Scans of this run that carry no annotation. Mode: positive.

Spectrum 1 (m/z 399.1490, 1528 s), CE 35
m/z: 145.064; 150.011; 213.245; 214.138; 215.255; 231.140; 237.223; 249.100; 250.141; 265.082; 267.217; 268.202; 284.104; 285.182; 290.980; 294.311; 298.322; 309.097; 311.313; 321.346; 326.350; 336.896; 340.898; 351.200; 353.084; 354.141; 362.221; 371.255; 374.954; 380.322; 381.199; 382.126; 384.379; 385.133; 386.662; 390.212
intensity: 10; 12; 16; 26; 11; 9; 33; 19; 19; 19; 10; 19; 31; 10; 10; 10; 9; 14; 13; 10; 26; 21; 13; 15; 50; 10; 11; 14; 10; 23; 100; 18; 10; 7; 14; 12

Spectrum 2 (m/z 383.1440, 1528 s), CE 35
m/z: 144.994; 203.034; 217.235; 221.118; 227.135; 245.066; 263.155; 329.287; 347.141; 348.247; 365.188
intensity: 3; 10; 6; 12; 4; 9; 64; 3; 11; 6; 100

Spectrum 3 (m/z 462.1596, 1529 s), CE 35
m/z: 166.095; 282.194; 414.655; 426.384; 431.019; 443.222; 444.180
intensity: 56; 4; 3; 3; 3; 6; 100

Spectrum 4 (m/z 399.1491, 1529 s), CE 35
m/z: 164.121; 201.188; 213.241; 214.191; 223.101; 231.283; 234.148; 236.202; 237.077; 250.233; 267.056; 282.241; 284.305; 295.158; 296.749; 298.310; 302.949; 309.127; 311.224; 317.048; 323.152; 325.122; 326.094; 335.322; 337.200; 338.739; 345.412; 350.239; 353.139; 355.165; 362.339; 371.233; 380.411; 381.220; 382.191; 384.408
intensity: 7; 8; 32; 41; 8; 19; 10; 10; 21; 30; 8; 10; 18; 7; 11; 11; 13; 18; 21; 22; 7; 9; 20; 10; 13; 9; 11; 18; 90; 7; 7; 8; 20; 100; 11; 8

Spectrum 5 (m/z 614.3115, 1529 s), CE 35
m/z: 210.020; 289.901; 307.883; 318.028; 323.198; 341.240; 347.902; 349.957; 353.066; 364.212; 396.384; 408.054; 414.678; 416.193; 431.771; 438.043; 439.341; 451.244; 452.351; 465.872; 467.095; 468.073; 484.547; 485.167; 493.303; 510.323; 512.022; 539.264; 549.960; 553.640; 567.955; 569.666; 570.343; 578.157; 582.477; 595.938
intensity: 13; 12; 18; 12; 9; 19; 16; 9; 10; 32; 24; 42; 33; 17; 17; 56; 21; 18; 61; 9; 14; 22; 24; 31; 15; 21; 10; 11; 22; 11; 9; 25; 17; 46; 53; 100

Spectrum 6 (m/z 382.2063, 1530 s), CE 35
m/z: 120.086; 132.025; 149.064; 150.925; 166.910; 169.032; 213.218; 214.168; 219.190; 220.098; 242.072; 250.243; 252.225; 266.025; 278.150; 291.968; 293.178; 303.295; 311.241; 316.329; 329.003; 336.201; 337.228; 338.143; 338.936; 344.059; 346.197; 346.966; 353.339; 364.128; 365.034; 365.714; 368.120; 372.978; 373.849; 375.761
intensity: 6; 18; 28; 5; 53; 11; 100; 17; 10; 7; 6; 5; 12; 18; 20; 5; 16; 7; 13; 10; 25; 14; 10; 6; 5; 6; 13; 23; 7; 90; 11; 6; 8; 30; 5; 18

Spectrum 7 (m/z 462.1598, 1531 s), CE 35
m/z: 166.015; 282.073; 444.091
intensity: 25; 3; 100

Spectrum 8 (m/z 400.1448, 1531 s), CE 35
m/z: 136.035; 268.123; 335.919; 382.194; 383.049
intensity: 100; 52; 4; 4; 3

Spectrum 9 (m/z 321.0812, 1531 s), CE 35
m/z: 126.972; 144.918; 158.113; 159.057; 162.984; 185.850; 200.058; 231.055; 232.846; 236.109; 275.183; 277.100; 284.893; 290.809; 303.026; 311.913
intensity: 10; 22; 3; 5; 36; 3; 7; 3; 4; 12; 100; 3; 16; 4; 70; 8

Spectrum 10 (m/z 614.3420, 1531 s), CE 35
m/z: 290.159; 307.214; 313.857; 317.104; 318.199; 336.142; 337.345; 349.316; 351.226; 355.337; 356.134; 363.325; 376.221; 378.028; 391.990; 395.076; 406.063; 410.241; 431.334; 437.670; 458.888; 480.154; 484.193; 485.344; 523.827; 524.714; 552.159; 560.461; 570.281; 571.293; 572.566; 578.034; 581.674; 595.189; 596.287; 604.554
intensity: 19; 17; 9; 20; 9; 15; 9; 24; 9; 34; 31; 22; 38; 23; 12; 26; 10; 23; 29; 44; 10; 21; 12; 41; 36; 16; 12; 28; 77; 22; 15; 8; 22; 14; 100; 13

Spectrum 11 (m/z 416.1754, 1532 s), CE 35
m/z: 163.103; 166.076; 167.000; 304.077; 319.855; 320.960; 321.966; 338.842; 339.843; 399.348; 400.104
intensity: 4; 5; 4; 4; 4; 32; 44; 55; 100; 15; 6

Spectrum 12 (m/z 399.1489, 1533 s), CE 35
m/z: 135.992; 268.048
intensity: 100; 49

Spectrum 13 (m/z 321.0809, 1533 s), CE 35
m/z: 97.094; 126.827; 144.894; 159.034; 162.812; 190.858; 193.146; 200.065; 204.007; 205.039; 231.072; 236.178; 240.171; 261.110; 275.003; 284.192; 285.123; 291.222; 292.867; 302.978
intensity: 4; 11; 15; 12; 45; 5; 3; 16; 3; 6; 10; 17; 4; 4; 100; 5; 7; 8; 3; 81

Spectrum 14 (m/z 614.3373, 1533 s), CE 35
m/z: 250.143; 276.002; 302.278; 314.103; 318.189; 319.079; 320.803; 325.232; 335.281; 339.190; 344.019; 355.106; 359.993; 377.286; 381.048; 382.267; 391.991; 394.014; 405.996; 435.983; 438.006; 443.227; 447.420; 458.379; 462.658; 476.210; 481.954; 508.256; 522.954; 532.643; 553.950; 570.271; 573.218; 596.382
intensity: 14; 16; 12; 9; 8; 6; 4; 5; 10; 4; 16; 11; 16; 11; 4; 6; 5; 4; 26; 4; 29; 5; 19; 19; 4; 5; 7; 3; 13; 8; 12; 30; 11; 100

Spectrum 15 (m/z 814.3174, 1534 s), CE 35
m/z: 304.215; 353.003; 357.339; 415.341; 455.334; 500.268; 549.347; 592.311; 603.924; 618.535; 632.169; 640.392; 650.597; 673.418; 681.295; 726.028; 796.715
intensity: 8; 16; 11; 6; 32; 12; 22; 23; 100; 8; 8; 14; 21; 32; 23; 12; 6

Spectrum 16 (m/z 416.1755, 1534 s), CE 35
m/z: 167.084; 320.888; 321.913; 338.911; 340.009; 399.088; 399.843
intensity: 4; 31; 52; 50; 100; 9; 20

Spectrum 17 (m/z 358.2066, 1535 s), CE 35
m/z: 133.044; 151.085; 294.900; 312.911
intensity: 4; 100; 14; 15

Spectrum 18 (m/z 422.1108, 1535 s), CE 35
m/z: 170.978; 245.087; 246.190; 260.081; 386.303; 404.179
intensity: 34; 31; 3; 100; 3; 10

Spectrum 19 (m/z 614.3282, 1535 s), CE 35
m/z: 260.103; 276.156; 311.741; 335.056; 336.243; 349.216; 358.346; 377.973; 392.033; 393.022; 396.097; 401.293; 406.218; 414.079; 420.194; 421.193; 423.179; 431.163; 432.473; 452.116; 461.684; 467.140; 481.005; 484.424; 492.031; 495.168; 535.874; 541.500; 552.299; 556.781; 567.950; 569.937; 570.548; 578.549; 595.286; 596.174
intensity: 14; 6; 9; 4; 20; 9; 6; 10; 10; 8; 4; 36; 10; 14; 9; 10; 38; 15; 9; 18; 11; 5; 20; 10; 5; 9; 7; 13; 11; 12; 8; 21; 10; 14; 21; 100

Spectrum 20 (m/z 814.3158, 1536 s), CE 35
m/z: 246.238; 415.786; 471.252; 518.304; 521.048; 533.300; 569.558; 584.142; 591.094; 603.458; 667.355; 696.221; 700.605; 701.552; 722.283; 745.882; 796.062
intensity: 48; 33; 56; 15; 16; 37; 12; 12; 15; 51; 19; 17; 91; 80; 100; 33; 12

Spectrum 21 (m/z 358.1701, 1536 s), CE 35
m/z: 151.028; 295.042; 313.067
intensity: 100; 8; 12

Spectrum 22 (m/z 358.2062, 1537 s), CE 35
m/z: 150.987; 294.868; 313.097; 340.222
intensity: 100; 7; 10; 4

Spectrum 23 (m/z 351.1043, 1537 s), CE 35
m/z: 148.035; 166.041; 167.984; 175.029; 176.103; 187.216; 188.117; 189.169; 192.127; 209.084; 219.073; 220.165; 221.226; 232.148; 248.854; 253.096; 260.157; 260.996; 263.117; 268.186; 270.072; 289.195; 291.099; 300.712; 304.990; 307.106; 308.206; 317.164; 321.137; 322.779; 332.333; 333.189
intensity: 9; 10; 4; 13; 22; 5; 43; 9; 5; 48; 84; 4; 3; 13; 5; 91; 5; 9; 12; 6; 3; 5; 5; 3; 100; 84; 5; 10; 3; 7; 22; 63

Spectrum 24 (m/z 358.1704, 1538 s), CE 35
m/z: 151.018; 294.932; 312.890; 340.832
intensity: 100; 5; 15; 3

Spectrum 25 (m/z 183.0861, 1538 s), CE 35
m/z: 68.900; 111.025; 128.894; 141.876; 146.980; 165.064
intensity: 4; 4; 11; 50; 60; 100

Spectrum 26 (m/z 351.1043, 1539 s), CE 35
m/z: 124.032; 127.117; 147.950; 163.120; 166.011; 168.032; 175.003; 176.094; 187.019; 188.084; 189.137; 203.011; 209.142; 218.990; 220.993; 227.080; 232.079; 246.264; 253.046; 261.050; 263.147; 277.026; 283.137; 287.052; 291.285; 293.963; 302.300; 304.982; 307.083; 308.153; 315.225; 316.991; 321.358; 323.042; 333.274; 342.384
intensity: 4; 5; 4; 4; 11; 9; 20; 44; 4; 72; 26; 4; 55; 100; 4; 4; 16; 6; 97; 5; 27; 5; 5; 6; 6; 4; 11; 93; 99; 3; 9; 9; 5; 4; 49; 8

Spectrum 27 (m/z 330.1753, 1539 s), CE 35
m/z: 115.996; 150.065; 151.101; 168.016; 177.992; 182.116; 187.190; 215.149; 233.110; 241.208; 254.014; 270.184; 284.097; 286.098; 288.981; 294.187; 308.167; 308.815; 311.026; 312.260; 313.055; 321.021; 321.846; 324.250
intensity: 6; 14; 30; 38; 8; 3; 3; 3; 4; 8; 4; 5; 8; 7; 5; 5; 7; 3; 3; 77; 100; 13; 11; 11

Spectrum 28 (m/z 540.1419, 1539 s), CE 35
m/z: 233.102; 308.114; 318.127; 319.159; 336.167; 393.194; 411.122; 465.165; 522.242
intensity: 4; 11; 4; 4; 39; 5; 100; 13; 10

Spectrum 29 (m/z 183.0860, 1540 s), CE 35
m/z: 68.923; 99.032; 111.055; 128.993; 136.983; 141.064; 141.887; 146.930; 165.035
intensity: 4; 3; 3; 10; 3; 4; 42; 55; 100

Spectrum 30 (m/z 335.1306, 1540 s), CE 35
m/z: 173.076; 277.047; 289.119; 299.016; 317.132
intensity: 100; 5; 8; 4; 20

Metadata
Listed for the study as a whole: Petroselinum crispum, blank sample
Mass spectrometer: LTQ-FT (Thermo Fisher Scientific)
This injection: organism: Petroselinum crispum; treatment: cultivation shelf grown; cultivar: Paramount
Study: LC-MS analysis of parsley
Repository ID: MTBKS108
